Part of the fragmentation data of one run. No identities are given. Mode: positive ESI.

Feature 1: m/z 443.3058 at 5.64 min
strong (>30%): 117.0722 385.2147
medium (5-30%): 382.3482 383.3632 402.2253 407.2848 425.3980 426.3300 434.8918
weak (<5%): 243.3012 345.1745 399.7465 415.4276 424.3793

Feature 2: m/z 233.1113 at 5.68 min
strong (>30%): 108.0232 173.0184 215.1585
medium (5-30%): 107.1284 150.0409 151.0524 155.1089 172.1072 175.0825 177.1915 190.9518 201.2052 203.1422 218.0086

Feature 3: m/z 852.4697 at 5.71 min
strong (>30%): 777.4253
medium (5-30%): 493.3192 667.3286 776.5195 817.3826 835.4095
weak (<5%): 383.3766 667.9415 749.5844 759.3244 763.4635 795.9455 799.6430 834.3331

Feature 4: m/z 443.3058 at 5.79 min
strong (>30%): 117.0417 385.2124
medium (5-30%): 382.9025 383.7853 387.1206 425.3728 426.3610

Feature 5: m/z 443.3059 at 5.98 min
strong (>30%): 116.9997 385.2542
medium (5-30%): 323.3260 337.2427 355.0594 402.1963 407.2261 411.3152 424.2912 425.3042 426.2231
weak (<5%): 285.0700 376.0238 381.4226

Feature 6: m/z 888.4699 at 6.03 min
strong (>30%): 493.2307 703.3640 777.2232
medium (5-30%): 419.1700 569.2972 737.1187 827.3462 859.4457 888.4685
weak (<5%): 492.3210 554.3288 735.4853 828.5518 871.0906

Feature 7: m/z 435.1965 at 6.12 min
strong (>30%): 104.9780 303.1266
medium (5-30%): 301.1120 329.1638 407.2306 417.1684
weak (<5%): 209.0049 331.1723 355.3509 357.1664 418.2833 426.3112

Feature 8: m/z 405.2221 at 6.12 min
strong (>30%): 327.1820 387.2573
medium (5-30%): 259.1862 271.2117 299.2161 311.0582 313.3601 328.1918 347.0880 349.1296 364.2231 369.3415
weak (<5%): 275.0748 391.3613

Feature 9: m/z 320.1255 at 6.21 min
strong (>30%): 320.1255
medium (5-30%): 200.0828 256.2488 275.0680
weak (<5%): 106.0768 129.9520 140.9792 150.1923 205.1127

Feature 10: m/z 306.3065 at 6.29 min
strong (>30%): 212.2608 213.2370
medium (5-30%): 91.0988 92.0962 304.3619
weak (<5%): 214.2402

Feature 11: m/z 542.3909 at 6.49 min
strong (>30%): 385.1761 525.3514
medium (5-30%): 229.1289 235.1314 273.2473 279.0493 524.4039
weak (<5%): 133.0989 147.0209 177.0646 191.0384 221.1913 297.1310 323.1886

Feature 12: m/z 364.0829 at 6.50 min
strong (>30%): 260.1720 272.3182 282.1506 302.2573 346.2267 347.2855
medium (5-30%): 105.1345 165.1414 248.2293 271.2586 281.1869 289.7798 318.3767 345.3573

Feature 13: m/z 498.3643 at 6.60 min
strong (>30%): 341.1019 481.2913
medium (5-30%): 103.0097 229.1288 235.0307 273.0693 480.4341
weak (<5%): 147.0240 265.0476 279.1502

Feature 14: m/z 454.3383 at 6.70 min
strong (>30%): 437.3109 437.9143
medium (5-30%): 103.0638 229.2148 235.1203 273.2541 297.1803
weak (<5%): 279.1304

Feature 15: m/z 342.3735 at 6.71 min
strong (>30%): 186.1808
medium (5-30%): 155.0796 156.0951 157.1209 187.2240 268.1198 324.3073
weak (<5%): 83.0982 300.3438 314.2759

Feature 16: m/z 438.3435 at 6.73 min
strong (>30%): 421.2598 421.8826
medium (5-30%): 227.2290
weak (<5%): 419.7205

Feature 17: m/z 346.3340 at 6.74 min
strong (>30%): 254.2302 328.1533
medium (5-30%): 81.0686 121.1526 123.1219 135.1428 136.0978 150.1373 156.9721 163.0765 271.3179 310.2360 329.3018
weak (<5%): 270.2926

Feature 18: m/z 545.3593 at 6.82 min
strong (>30%): 183.9970 485.2746 527.3550
medium (5-30%): 185.0014 346.2995 420.1853 528.4520
weak (<5%): 167.9859 290.2123 402.3439 424.2910 463.4307 486.1698 503.2438

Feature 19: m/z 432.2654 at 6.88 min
strong (>30%): 307.2221 414.3459 415.2833
medium (5-30%): 265.1012 345.3690 350.3452 372.0153 374.1884 376.3996 389.4071 392.8574 396.3192 413.4585 426.0365

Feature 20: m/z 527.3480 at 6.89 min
strong (>30%): 327.2707 328.1886 386.3161 509.4135 510.3298 518.5917
medium (5-30%): 227.0800 255.0572 289.2132 359.2603 376.8996 433.1245 469.2334 516.3419

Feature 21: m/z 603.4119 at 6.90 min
strong (>30%): 571.3521 585.2646
medium (5-30%): 484.2150 497.3046 502.6030 503.4023 527.3069 528.3853 540.8156 545.2639 554.4312 586.3373 594.1371 594.9773

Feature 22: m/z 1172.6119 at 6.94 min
strong (>30%): 493.3196 703.4081 777.4180 987.4126 1061.5292
medium (5-30%): 325.1693 419.1750 569.2708 609.2833 776.5988 853.4456 1021.4742 1060.8711
weak (<5%): 1020.3967

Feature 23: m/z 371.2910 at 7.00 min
strong (>30%): 128.9989 259.0862 309.2892 353.2414
medium (5-30%): 111.1119 147.0860 228.1189 241.0552 265.2112 268.2701 283.1803 335.3407 339.2655 354.2468

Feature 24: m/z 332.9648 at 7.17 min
strong (>30%): 240.2920
medium (5-30%): 91.1236 166.9217 273.2823
weak (<5%): 163.2115 257.2255 258.0156 259.2102 272.1234 276.2457 287.2694 315.3083 316.2009

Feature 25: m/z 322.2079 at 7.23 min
strong (>30%): 105.0701 106.0734
medium (5-30%): 107.0768
weak (<5%): 118.1095 121.1162 201.0069 298.1128

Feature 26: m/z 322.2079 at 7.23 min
strong (>30%): 105.0684 106.0629 198.1104 199.1021 305.1495
medium (5-30%): 107.1023 121.0233 122.0219 123.0342 197.0875 304.0756
weak (<5%): 226.1466 227.1091

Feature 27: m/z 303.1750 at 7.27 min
strong (>30%): 225.1664 285.1575 288.2338
medium (5-30%): 97.1135 176.0977 184.1949 198.1547 224.2627 230.2751 267.1087 275.3304 287.1198
weak (<5%): 133.0558 247.1217

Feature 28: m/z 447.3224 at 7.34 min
strong (>30%): 431.3142 439.7905
medium (5-30%): 430.3530
weak (<5%): 165.0098 182.1382 282.1502 327.1816 340.6965 349.1742

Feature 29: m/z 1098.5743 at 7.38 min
strong (>30%): 703.3165 987.3832
medium (5-30%): 419.1608 569.2338 853.3575
weak (<5%): 609.3581 812.9908 945.9452 988.0383

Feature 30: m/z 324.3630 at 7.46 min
strong (>30%): 306.1404 307.2867
medium (5-30%): 135.1061 194.2403 198.2099 200.0130 210.1623 214.0625 230.1024 240.2114 282.2047 289.6984 292.1906 296.2612

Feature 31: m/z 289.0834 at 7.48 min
strong (>30%): 106.0565 253.2891 255.1878 272.1940
medium (5-30%): 135.1287 136.1352 145.1273 182.0851 192.1761 207.0256 213.1776 227.2155 233.2036 259.0448

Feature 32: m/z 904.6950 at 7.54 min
strong (>30%): 231.0450 887.3995
medium (5-30%): 173.1174 233.0512 289.0801 291.0360 347.2307 349.2051 405.3483 407.2842 463.3054 599.4884 885.7358
weak (<5%): 541.3699

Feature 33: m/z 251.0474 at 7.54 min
strong (>30%): 233.1686
medium (5-30%): 134.1045 161.1375 163.0867 170.2060 175.1145 185.0192 191.0229 195.1280 209.1517 210.1394 215.1167 223.1244 236.2365

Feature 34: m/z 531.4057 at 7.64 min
strong (>30%): 184.0739 185.0776
medium (5-30%): 186.0784
weak (<5%): 104.1072 513.3954 531.4090

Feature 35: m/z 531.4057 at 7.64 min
strong (>30%): 184.0944 185.0713 513.4719
medium (5-30%): 186.0637
weak (<5%): 511.4664 512.5928

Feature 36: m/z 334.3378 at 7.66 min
strong (>30%): 240.2539 241.2296
medium (5-30%): 91.0411 92.0555
weak (<5%): 242.2248

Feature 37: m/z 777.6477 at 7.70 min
strong (>30%): 493.3453
medium (5-30%): 529.3071 535.8135 609.5148 672.5241 697.5610 716.9497 721.0670 741.4164 754.6332 760.7076 768.8712 770.7983 772.3197

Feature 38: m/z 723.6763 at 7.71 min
strong (>30%): 332.3051 706.2781
medium (5-30%): 378.1742 449.2505 467.1971 609.4200 619.3267 621.2234 629.1417 665.6230 666.3392 667.4551 687.4120 701.0347

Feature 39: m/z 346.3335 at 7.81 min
strong (>30%): 254.2817 272.3303
medium (5-30%): 95.1014 97.1295 98.1340 121.0861 135.0453 136.0559 149.1052 153.1520 158.2041 179.9406 253.2939 271.2937

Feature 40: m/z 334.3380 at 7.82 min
strong (>30%): 240.2294 241.2330
medium (5-30%): 91.0188 92.0666
weak (<5%): 242.2452

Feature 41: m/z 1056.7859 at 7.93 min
strong (>30%): 104.1071 184.0738 528.3940 529.4003
medium (5-30%): 510.3835 511.3894
weak (<5%): 258.1110

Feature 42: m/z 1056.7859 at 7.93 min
strong (>30%): 528.4346 529.4017
medium (5-30%): 510.4006 511.3796 527.4957 542.3692 543.3832 631.5005 632.4894
weak (<5%): 630.8040 997.6448

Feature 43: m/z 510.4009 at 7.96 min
strong (>30%): 452.3273 493.3236
medium (5-30%): 255.2125 451.3577 510.4020

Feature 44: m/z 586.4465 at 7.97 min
strong (>30%): 283.2942 528.4280 568.3462 569.4263 574.8750
medium (5-30%): 313.2557 373.1962 419.3767 467.2677 482.2818 527.3035 529.4385 534.3160 577.8760

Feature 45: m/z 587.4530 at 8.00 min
strong (>30%): 525.3406 530.4053 570.4788 571.3998
medium (5-30%): 373.2228 389.3024 425.3875 441.3699 506.1080 526.9595 529.4454 552.7054 568.5703 569.4523

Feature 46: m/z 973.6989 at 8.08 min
strong (>30%): 487.3081
medium (5-30%): 346.2297 469.2903 486.3441
weak (<5%): 488.2390

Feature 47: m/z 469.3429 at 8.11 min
strong (>30%): 105.0701 155.0109 272.2974 315.3396 469.3430
medium (5-30%): 106.0732 156.0172 180.0425 254.2867 346.3343 364.0835 365.0865 426.3004
weak (<5%): 198.0539

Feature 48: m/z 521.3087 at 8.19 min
strong (>30%): 502.5229 503.5197
medium (5-30%): 193.2220 256.2653 265.2845 283.3109 284.3473 449.8154 490.3738 491.4356 504.4795 511.1786 512.5782
weak (<5%): 293.2388

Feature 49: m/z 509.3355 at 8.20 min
strong (>30%): 448.2776 466.3232
medium (5-30%): 491.3382
weak (<5%): 447.3823 448.9465 453.3171 465.5256

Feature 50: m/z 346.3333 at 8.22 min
strong (>30%): 121.1001 135.1636 270.3087 272.3162 328.2721
medium (5-30%): 81.0996 97.1273 107.1208 109.1203 149.1204 158.1555 177.1667 298.2845 329.3322

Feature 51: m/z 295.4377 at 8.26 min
strong (>30%): 239.2341 259.2012 277.2610 278.3325
medium (5-30%): 159.0062 163.0015 168.1434 175.1976 200.9063 221.1653 225.0869 231.1770 249.2604 261.1820

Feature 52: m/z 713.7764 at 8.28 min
strong (>30%): 184.0418 256.2337 326.2717 442.2091 457.2578 475.2378 620.2585 652.3022 654.3031 655.1891 695.5460 696.5732
medium (5-30%): 518.3605 546.4664

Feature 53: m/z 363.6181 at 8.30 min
strong (>30%): 97.0543 114.9147 134.9745 210.2590 210.8804 234.7871 280.7924 327.3805 360.2577

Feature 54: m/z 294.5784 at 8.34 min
strong (>30%): 166.0872 167.0907 168.0927
medium (5-30%): 129.8779 131.8657 140.0517 165.7934 184.1837

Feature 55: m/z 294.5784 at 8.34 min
strong (>30%): 167.1518 168.1398 277.2096
medium (5-30%): 97.0844 100.1307 166.0643 170.1863 201.1620 213.2569 235.1361 239.2947 253.0877 258.2295 266.2218

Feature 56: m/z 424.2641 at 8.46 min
strong (>30%): 301.2746 301.9363
medium (5-30%): 131.1466 329.2084
weak (<5%): 209.1959

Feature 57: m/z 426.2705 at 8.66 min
strong (>30%): 226.1529 302.1691 303.1836
medium (5-30%): 105.1274 106.0536 225.1383 227.1378 301.1638 331.2237
weak (<5%): 330.3160

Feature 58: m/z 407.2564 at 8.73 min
strong (>30%): 126.9206 164.9552
medium (5-30%): 108.9811 168.9747 182.9889 225.1260 281.2600 392.1567
weak (<5%): 95.0367 240.2125 329.1376 365.9654 389.2873

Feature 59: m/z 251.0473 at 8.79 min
strong (>30%): 251.0479
weak (<5%): 105.0705 153.0704

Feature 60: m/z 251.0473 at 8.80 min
strong (>30%): 175.0758 205.2073 209.0871 233.2383
medium (5-30%): 113.1498 132.1335 151.1555 163.0240 164.9740 177.1981 181.1349 208.1224 215.0715 232.1786

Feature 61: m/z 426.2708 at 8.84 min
strong (>30%): 105.0701 106.0735
medium (5-30%): 107.0768 303.1693
weak (<5%): 115.1265 226.1312 251.9593 260.1401 302.1633 307.6948 327.2306 327.3814 331.1984 379.2342

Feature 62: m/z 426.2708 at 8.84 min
strong (>30%): 226.1273 302.1691 303.1697
medium (5-30%): 105.0521 225.1285 227.1047 301.1687 331.2266 385.3592 408.4109 409.4266
weak (<5%): 304.2024 330.2821

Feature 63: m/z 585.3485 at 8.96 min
strong (>30%): 313.1056 329.2107 371.2375 372.2189 386.1409 418.2390 527.2457 567.3728 568.3538
medium (5-30%): 295.2455 327.1596 459.1635 486.1985 541.1269

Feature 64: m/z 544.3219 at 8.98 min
strong (>30%): 391.2321 526.3263
medium (5-30%): 329.1747 403.1121 483.4709 484.2495 485.7061 527.2565
weak (<5%): 215.9698 225.1264 438.3411 459.4056 502.3427 525.1700

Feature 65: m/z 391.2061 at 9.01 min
strong (>30%): 313.1183 314.2212
medium (5-30%): 105.0533 149.0346 235.0817 280.1966 285.1221 374.3224
weak (<5%): 209.1039 272.2208 276.0504 279.1934 286.0558 358.3456

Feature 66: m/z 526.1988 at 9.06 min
strong (>30%): 105.0702 184.0741 185.0774 391.2069
medium (5-30%): 133.0855 133.1457 152.8879 186.0780 287.1443 321.3395 399.7494 437.3772 454.9298 524.1238

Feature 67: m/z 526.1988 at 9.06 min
strong (>30%): 183.9833 185.0911 327.2573 391.1565 403.1971 507.3393 508.3922 509.3994
medium (5-30%): 186.1263 287.1707 437.4012 467.5154 468.1848 514.7198

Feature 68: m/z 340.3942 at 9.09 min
strong (>30%): 259.0366 340.3946
medium (5-30%): 175.1361
weak (<5%): 206.1009

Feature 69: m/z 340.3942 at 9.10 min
strong (>30%): 206.0141 258.9810
medium (5-30%): 306.3100 308.1739 322.3057
weak (<5%): 136.0464 280.1741 295.1666 323.2445

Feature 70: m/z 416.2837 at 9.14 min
strong (>30%): 381.1555 399.2457
medium (5-30%): 330.1861 356.3212 380.0616 398.2880
weak (<5%): 99.1050 250.2003 310.3550 337.2646 378.9235 388.1953

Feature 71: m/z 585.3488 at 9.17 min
strong (>30%): 372.2727 525.3587 567.2092 568.3859
medium (5-30%): 371.2805 391.2173 418.2895 449.2151 471.1055 491.2035 509.3753 527.5505 549.4334 569.0795

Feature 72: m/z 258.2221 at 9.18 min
strong (>30%): 258.2226
weak (<5%): 186.0598

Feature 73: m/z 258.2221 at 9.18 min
strong (>30%): 197.9437 241.1797
medium (5-30%): 112.1271 134.0867 140.1815 162.1742 188.0090 196.0949 199.9263 212.1596 217.1209 223.0685 226.1960 253.1394

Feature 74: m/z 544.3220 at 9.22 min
strong (>30%): 104.1073 198.0896
medium (5-30%): 99.9859 158.9639 175.0338 183.8134 199.0931 320.3272 323.9066 345.7138 347.3346 393.3764 468.4809 504.0312

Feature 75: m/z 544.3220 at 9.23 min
strong (>30%): 197.9919
medium (5-30%): 199.0148 391.1620 409.0164 450.0526 451.2712 483.9220 485.1278 486.3110 526.4413 527.1664
weak (<5%): 442.2243 509.2294 535.3796

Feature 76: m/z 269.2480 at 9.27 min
strong (>30%): 269.2486
medium (5-30%): 268.2072 268.3012 269.2113
weak (<5%): 268.2634 269.0969 269.1162 269.1919 269.3027

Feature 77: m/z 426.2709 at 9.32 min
strong (>30%): 105.0327 131.0121 132.0136
medium (5-30%): 106.0355 133.0221 198.0604 199.0695 200.0260 201.0220 209.0739 210.0774 211.0883 302.1543 303.1219

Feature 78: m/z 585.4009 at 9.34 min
strong (>30%): 372.3076 484.4085 527.4399 567.3503 568.4061
medium (5-30%): 283.2512 442.3857 480.0950 482.4167 483.4888 523.4374 525.3895 531.5951 549.5576

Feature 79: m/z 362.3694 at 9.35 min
strong (>30%): 91.1238
weak (<5%): 136.1631

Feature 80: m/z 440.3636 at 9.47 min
strong (>30%): 99.1026 380.1213 381.3000 382.3540 422.3403 423.3082
medium (5-30%): 273.1200 275.1865 317.1769 319.1371 342.1960 358.1602 368.4053 384.2058

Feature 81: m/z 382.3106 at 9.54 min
strong (>30%): 300.2091 364.3636
medium (5-30%): 173.0779 298.2036 301.2337 322.3719 323.2427 327.0145 338.2793 341.3051 350.1863 354.4315 363.3017 365.1810

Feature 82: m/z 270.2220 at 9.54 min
strong (>30%): 269.2484 269.3039 270.2227
medium (5-30%): 270.2514 270.2794 270.3123
weak (<5%): 269.1208 269.2110 270.0484 270.0958 270.1290

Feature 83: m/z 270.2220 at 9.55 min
strong (>30%): 253.2200
medium (5-30%): 59.0520 130.1581 160.0592 166.1297 172.0848 200.2138 205.2039 210.1928 212.0129 214.2736 226.0059 228.2811 238.2554

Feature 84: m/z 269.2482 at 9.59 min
strong (>30%): 268.3009 269.2484
medium (5-30%): 268.2070 269.3033
weak (<5%): 268.1102 268.2594 269.1161 269.1948 269.2122 269.2273

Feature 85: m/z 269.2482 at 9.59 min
strong (>30%): 251.1581
medium (5-30%): 125.1377 135.1161 185.1911 187.0533 197.1113 205.1918 209.1522 210.1376 211.1099 213.1562 223.1560 227.2333 252.1954

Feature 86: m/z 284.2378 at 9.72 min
strong (>30%): 284.2383
weak (<5%): 116.0702 249.2497 267.2601

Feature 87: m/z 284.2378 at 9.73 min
strong (>30%): 249.2382 267.2053
medium (5-30%): 111.0532 116.0952 142.0987 151.0860 178.1035 209.0899 248.1639
weak (<5%): 136.0915 149.0391 153.0970 156.1925 164.1973

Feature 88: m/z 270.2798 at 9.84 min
strong (>30%): 270.2226 270.2797
weak (<5%): 269.2102 269.3035 270.0488 270.1291 270.1811 270.1959 270.2513 270.3159

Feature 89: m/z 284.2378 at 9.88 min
strong (>30%): 284.2382
weak (<5%): 249.2484 267.2577

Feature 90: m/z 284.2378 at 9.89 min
strong (>30%): 249.2390 267.2342
medium (5-30%): 266.3318
weak (<5%): 57.0762 112.0924 130.0563 172.1938 186.1644 207.1322 228.1920 241.2201

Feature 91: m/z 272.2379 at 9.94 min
strong (>30%): 272.2381
weak (<5%): 117.9986

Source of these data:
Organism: Homo sapiens
Mass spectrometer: LTQ Orbitrap Velos
Preparation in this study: Bligh-Dyer chloroform/methanol/water extraction with internal standards; reverse-phase CSH C18 LC-MS/MS on Velos Orbitrap, positive mode, 34 min gradient.
Sample: treatment: SARS-CoV-2 infection (USA-WA1/2020); material: cells; strain: HEK293T-ACE2
Study: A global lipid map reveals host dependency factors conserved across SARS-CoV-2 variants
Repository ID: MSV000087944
